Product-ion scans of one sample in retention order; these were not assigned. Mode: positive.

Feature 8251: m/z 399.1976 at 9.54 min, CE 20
        mz        int
    43.017        529
    43.060        538
    46.067        461
    55.016        623
    55.053        879
    55.065        427
    57.071        333
    59.049        999
    60.052        393
    61.040        410
    67.054        333
    69.069        435
    79.054        794
    86.098        418
    95.086        572
   101.060        580
   108.949        410
   113.021        427
   128.061        333
   136.109        341
   147.120        529
   149.099        418
   149.129        341
   153.054        359
   161.132        333
   175.111        521
   177.161        461
   178.083        350
   178.140        470
   189.093        359
   189.163        461
   223.131        341
   223.168        546
   223.203        563
   226.251        384
   381.188        341

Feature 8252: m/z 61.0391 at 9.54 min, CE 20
        mz        int
    59.894        999

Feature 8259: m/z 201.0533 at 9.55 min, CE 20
        mz        int
    50.959        164
    55.018        999
    55.054        799
    63.024        963
    69.307        164
    73.711        164
    81.069        926
   128.061        672
   135.042        872
   155.046        164
   157.098        926
   172.047        745

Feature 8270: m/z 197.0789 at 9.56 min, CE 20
        mz        int
    41.038        563
    43.017        900
    46.013        127
    47.773        127
    51.938        408
    55.054        816
    64.759        127
    66.045        760
    67.054        886
    79.065        676
   101.833        127
   107.086        549
   128.056        999
   135.043        408
   136.050        591
   137.055        464
   154.058        408
   183.000        127

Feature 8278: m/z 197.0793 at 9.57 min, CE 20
        mz        int
    41.039        378
    43.017        878
    44.979        999
    45.044        959
    52.026        338
    53.045        716
    55.018        472
    67.054        270
    69.069        472
   133.098        972
   140.056        459
   146.210        122
   151.073        729
   164.048        567
   180.081        594

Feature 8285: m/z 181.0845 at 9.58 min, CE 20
        mz        int
    43.017        470
    51.022        681
    56.821        106
    57.070        576
    63.023        776
    79.055        400
    91.053        376
   105.067        447
   106.065        400
   121.066        646
   126.553        106
   138.065        999
   151.127        106
   165.083        200
   166.073        423

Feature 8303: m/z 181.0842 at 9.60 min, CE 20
        mz        int
    51.023        720
    68.680        132
    69.070        999
    87.302        132
   115.053        661
   131.598        132

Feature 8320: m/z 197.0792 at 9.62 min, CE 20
        mz        int
    41.037        471
    42.245        103
    43.017        953
    43.925        103
    51.022        999
    53.038        884
    57.566        103
    60.011        103
    64.374        103
    72.955        103
    79.055        620
    80.474        103
    84.090        103
    95.057        161
    95.089        539
   107.046        643
   107.974        413
   111.045        597
   111.228        103
   125.935        103
   128.759        103
   137.131        413
   153.068        528
   168.907        103
   197.079        539

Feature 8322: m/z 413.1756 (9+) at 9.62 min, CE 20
        mz        int
    41.037        263
    45.033        436
    55.059        342
    57.032        237
    67.053        294
    71.086        347
    76.038        237
    93.070        379
    97.028        326
   119.084        252
   131.086        289
   137.132        326
   142.075        237
   149.084        242
   157.100        368
   161.134        242
   169.086        468
   173.132        315
   181.080        342
   187.145        258
   189.077        247
   199.146        463
   199.167        237
   201.126        258
   207.117        221
   209.114        268
   211.161        263
   217.159        237
   219.172        479
   221.151        405
   235.130        237
   237.145        999
   238.147        579
   238.184        268
   249.163        247
   267.209        279

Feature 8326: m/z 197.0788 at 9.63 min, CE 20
        mz        int
    45.032        641
    52.028        999
    53.039        333
    57.087        111
    69.044        703
    70.064        506
    89.332        111
    99.126        111
    99.835        111
   117.077        111
   132.213        111
   133.249        111
   136.065        111
   139.050        444
   151.071        579
   153.077        666
   154.063        493
   162.141        111
   182.056        888

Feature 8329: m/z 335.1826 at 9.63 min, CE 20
        mz        int
    41.039        400
    43.018        223
    43.054        413
    55.053        318
    61.038        272
    67.054        245
    69.069        300
    74.096        245
    94.071        195
   102.948        209
   107.051        213
   109.111        227
   116.058        232
   130.080        223
   131.073        204
   137.059        409
   150.061        250
   152.082        227
   158.104        227
   163.035        291
   165.088        195
   166.084        227
   171.046        200
   177.053        513
   179.104        336
   182.072        186
   193.154        227
   197.080        999
   198.084        381
   201.052        826
   223.042        191
   223.146        186
   265.128        309
   273.185        209
   275.175        227
   282.189        359

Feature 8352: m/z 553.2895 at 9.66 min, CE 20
        mz        int
    44.050        163
    60.080        171
    67.053        121
    85.027        270
    86.067        155
   105.068        270
   117.067        160
   119.089        135
   128.060        121
   130.051        298
   135.040        251
   136.046        160
   145.029        135
   159.113        135
   173.127        146
   177.092        144
   179.033        121
   187.071        199
   190.092        119
   201.159        116
   203.069        254
   204.068        127
   233.077        113
   247.090        146
   306.207        160
   306.244        116
   316.183        127
   359.237        160
   360.220        171
   376.179        215
   376.312        149
   377.227        141
   380.279        152
   472.152        116
   535.253        113
   553.293        999

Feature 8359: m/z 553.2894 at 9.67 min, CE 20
        mz        int
    46.066         67
    57.071        124
    59.001         67
    59.073         67
    60.081        114
    61.009         72
    91.055         52
    97.065         60
   111.079         55
   116.015         52
   122.026         64
   135.043        416
   136.063         63
   142.017         64
   161.059         62
   161.132         68
   203.065        141
   205.158         51
   217.120         63
   219.136         53
   234.081         81
   269.189         49
   316.186         51
   331.186         53
   333.202         49
   343.142         61
   358.196         49
   358.238         73
   361.212         49
   376.180         97
   376.198         50
   377.225         66
   378.176         52
   399.215         50
   414.296         56
   553.290        999

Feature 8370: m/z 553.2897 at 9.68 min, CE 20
        mz        int
    41.038         98
    55.053         76
    67.054        178
    70.063         69
    72.079        134
    86.060        129
   102.037        100
   106.073        100
   108.085         91
   119.083         89
   128.155         83
   130.048        111
   130.095         69
   135.043        205
   149.023        105
   149.171        141
   156.101         74
   160.967         98
   169.101         71
   183.064         96
   185.055        100
   188.082         71
   189.036        149
   207.096        132
   223.061         89
   233.079         96
   273.045         96
   303.107         71
   321.033         82
   331.188         85
   375.172        150
   379.113         76
   396.272         72
   414.300         71
   437.214         91
   553.288        999

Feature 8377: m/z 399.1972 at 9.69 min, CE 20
        mz        int
    43.018        951
    53.037        440
    56.057        547
    57.033        939
    57.070        820
    58.039        464
    59.047        606
    79.053        595
   107.087        464
   108.078        678
   117.071        571
   123.117        511
   129.052        476
   129.089        559
   131.084        464
   142.076        488
   149.132        452
   171.104        535
   175.073        464
   175.130        583
   178.165        868
   182.087        440
   187.146        678
   189.092        678
   192.040        666
   195.137        440
   199.114        999
   203.140        500
   207.208        678
   222.086        440
   235.060        452
   240.196        606
   267.112        440
   285.180        464
   345.166        476
   362.202        511

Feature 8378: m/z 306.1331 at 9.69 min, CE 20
        mz        int
    41.051         92
    43.018        109
    44.058        105
    45.034         97
    51.021        109
    53.038        209
    55.018        999
    55.054        839
    56.048        168
    60.045        117
    67.055        110
    73.028         88
    76.021        270
    81.033        137
    83.085        220
    91.059        105
   106.064        102
   116.064         88
   118.031        417
   119.085        153
   120.079        260
   121.087        112
   125.095         88
   130.064        226
   131.054         93
   131.085         92
   134.082         90
   144.050        109
   146.025        105
   158.084        102
   177.127        103
   180.100        482
   181.104        236
   187.113         95
   200.107        161
   242.115         93

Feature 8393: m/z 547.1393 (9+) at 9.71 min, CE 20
        mz        int
    53.038        225
    67.059        165
   117.069        181
   120.079        238
   135.044        463
   136.044        266
   139.074        155
   141.015        178
   149.021        999
   157.099        187
   185.080        203
   197.079        495
   197.153        165
   201.052        247
   203.069        387
   217.048        171
   231.066        555
   248.075        197
   277.083        162
   282.051        301
   317.079        231
   323.091        162
   335.086        409
   353.101        698
   354.108        206
   355.115        219
   371.111        599
   371.215        415
   372.116        270
   373.117        212
   373.206        273
   373.233        270
   415.235        187
   421.782        190
   490.204        171
   549.264        619

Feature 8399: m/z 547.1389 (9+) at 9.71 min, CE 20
        mz        int
    55.019        123
   129.069        119
   135.042        533
   135.081        129
   149.022        999
   159.038        100
   165.057        102
   183.114        118
   185.058        102
   197.081        136
   201.051        110
   202.063        110
   203.068        519
   204.037        104
   229.189        110
   231.067        116
   237.140        169
   246.111        104
   249.073        110
   273.220        184
   282.048        167
   323.089        119
   335.087        227
   335.179        116
   336.086        100
   353.094        561
   355.118        108
   370.129        104
   371.105        537
   371.217        319
   372.220        104
   373.117        144
   490.201        106
   549.260        711
   550.277        106
  1301.979        125

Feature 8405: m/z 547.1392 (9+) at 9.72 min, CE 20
        mz        int
    41.038        127
    43.018        200
    72.080        110
    81.032        131
   105.069        156
   129.068        216
   135.042        668
   136.048        108
   141.017        340
   147.045        150
   149.022        886
   150.023        225
   157.064        161
   163.039        191
   187.075        140
   189.054        115
   201.055        161
   203.071        149
   224.163        108
   231.061        276
   249.075        269
   282.049        104
   306.091        113
   315.229        125
   316.232        101
   324.090        133
   335.089        191
   341.096        124
   353.098        149
   354.101        286
   355.115        127
   371.110        293
   371.216        214
   373.230        195
   549.262        999
   550.266        256

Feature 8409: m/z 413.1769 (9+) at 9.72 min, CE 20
        mz        int
    41.038        214
    43.054        152
    55.072         80
    57.070        137
    69.069        179
    79.051         80
    81.069        105
    99.006         99
   103.054        132
   109.099        244
   113.023         79
   131.085        124
   135.080        524
   137.094        104
   143.082         79
   145.098        152
   148.119         87
   159.028        122
   161.130         79
   165.072         97
   165.092         80
   173.131        142
   177.125        122
   181.084        890
   193.193         94
   201.160        288
   203.178         87
   219.136        202
   219.174        182
   237.146        999
   237.185        258
   238.151        127
   239.160         79
   271.152        120
   341.171         84
   413.174         97

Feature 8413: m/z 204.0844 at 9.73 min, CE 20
        mz        int
    43.017        999
    57.071        507
    75.108        138
    99.095        138
   105.080        138
   115.136        768
   121.101        753
   143.046        507
   159.116        446
   160.051        830
   161.134        277
   167.175        138
   189.237        138

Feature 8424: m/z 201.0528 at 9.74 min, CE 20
        mz        int
    41.038         95
    43.018        259
    43.054         93
    55.053        394
    56.944         85
    63.024         75
    69.071        133
    81.071         79
    89.037         58
    97.099         62
   114.126        999
   115.441         27
   128.062        158
   160.134         70
   201.054        145

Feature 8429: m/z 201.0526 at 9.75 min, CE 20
        mz        int
    41.039        429
    41.050        150
    43.018        395
    43.053        581
    43.061         73
    44.049        130
    48.456         25
    53.037         59
    55.026         37
    55.054        254
    55.205         59
    67.051        158
    73.504         25
   103.053        133
   114.127        999
   115.052        141
   115.563         56
   126.047        124
   129.072         68
   130.075        104
   131.086        141
   145.098         93
   159.117        240
   171.077        164
   175.109        161
   180.977        113
   201.051        234

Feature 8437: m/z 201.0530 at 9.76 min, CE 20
        mz        int
    41.040        218
    43.017        500
    43.054        308
    53.051         32
    55.054        330
    66.045         71
    68.058        111
   102.972         36
   114.127        999
   114.981         51
   115.053        278
   115.656         39
   116.057        180
   117.072         41
   117.679         30
   119.084        103
   129.070         83
   131.082         45
   147.114        107
   160.134        175
   201.055        319

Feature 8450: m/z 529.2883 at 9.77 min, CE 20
        mz        int
    45.033        265
    67.054        129
    85.026        188
   103.052        121
   109.061        124
   113.022        143
   113.041        119
   121.998        121
   122.025        104
   137.057        139
   143.082        116
   147.041        109
   175.145        119
   187.145        220
   192.126        116
   194.066        151
   197.080        176
   197.132        124
   220.117        116
   236.129         99
   241.175        104
   248.174         96
   261.181         96
   275.163        183
   281.010        141
   293.105        106
   307.187        183
   309.273        101
   315.175         96
   328.113         96
   328.169        104
   335.254        111
   337.231        168
   355.221        101
   391.117        104
   529.290        999

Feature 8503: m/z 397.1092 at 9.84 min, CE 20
        mz        int
    43.054        409
    45.033        281
    46.066        181
    53.002        159
    57.071        137
    59.048        546
    61.040        175
    70.066        219
    71.012        256
    73.027        200
    95.011        215
   105.064        140
   110.066        147
   113.021        175
   115.052        471
   120.089        215
   123.044        256
   128.059        212
   141.018        269
   143.048        559
   145.100        159
   147.115        309
   161.057        999
   161.096        153
   165.090        384
   173.058        225
   173.077        147
   177.091        144
   191.070        256
   203.137        190
   204.106        144
   209.119        175
   220.097        181
   221.150        309
   229.084        175
   242.126        165

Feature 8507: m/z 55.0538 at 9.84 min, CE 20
        mz        int
    43.784        999

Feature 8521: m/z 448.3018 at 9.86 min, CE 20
        mz        int
    53.038        385
    57.034        433
    57.076        370
    61.038        488
    67.053        472
    83.085        496
    97.029        370
   119.085        401
   130.050        472
   131.086        362
   137.097        433
   137.110        488
   141.017        440
   143.084        354
   149.130        425
   159.116        401
   163.147        425
   165.088        904
   173.135        385
   176.077        393
   177.122        503
   203.105        393
   205.161        496
   231.075        409
   237.145        378
   241.153        378
   255.211        755
   274.142        511
   275.161        385
   309.252        818
   337.247        566
   355.257        393
   364.092        362
   377.163        362
   405.265        472
   448.307        999

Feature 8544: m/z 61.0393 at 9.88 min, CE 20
        mz        int
    55.277        999
    58.702        999

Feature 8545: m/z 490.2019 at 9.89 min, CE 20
        mz        int
    55.055        115
    69.072        180
    84.078        160
    95.084        102
   109.098        146
   115.053        165
   116.990        118
   124.113        105
   133.101        139
   134.095        112
   142.018        128
   143.079        105
   149.059        136
   163.084        112
   183.113        107
   197.062        196
   201.091        230
   211.166        118
   214.064        110
   225.079        123
   229.084        424
   237.085        125
   245.150        157
   250.044        120
   261.181        105
   263.196        128
   280.236        105
   295.226        199
   296.127        112
   297.119        115
   314.094        165
   314.172        999
   316.190        358
   357.093        154
   382.204        110
   471.167        160

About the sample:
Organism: Homo sapiens
Acquired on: Bruker TIMS tof MS
Study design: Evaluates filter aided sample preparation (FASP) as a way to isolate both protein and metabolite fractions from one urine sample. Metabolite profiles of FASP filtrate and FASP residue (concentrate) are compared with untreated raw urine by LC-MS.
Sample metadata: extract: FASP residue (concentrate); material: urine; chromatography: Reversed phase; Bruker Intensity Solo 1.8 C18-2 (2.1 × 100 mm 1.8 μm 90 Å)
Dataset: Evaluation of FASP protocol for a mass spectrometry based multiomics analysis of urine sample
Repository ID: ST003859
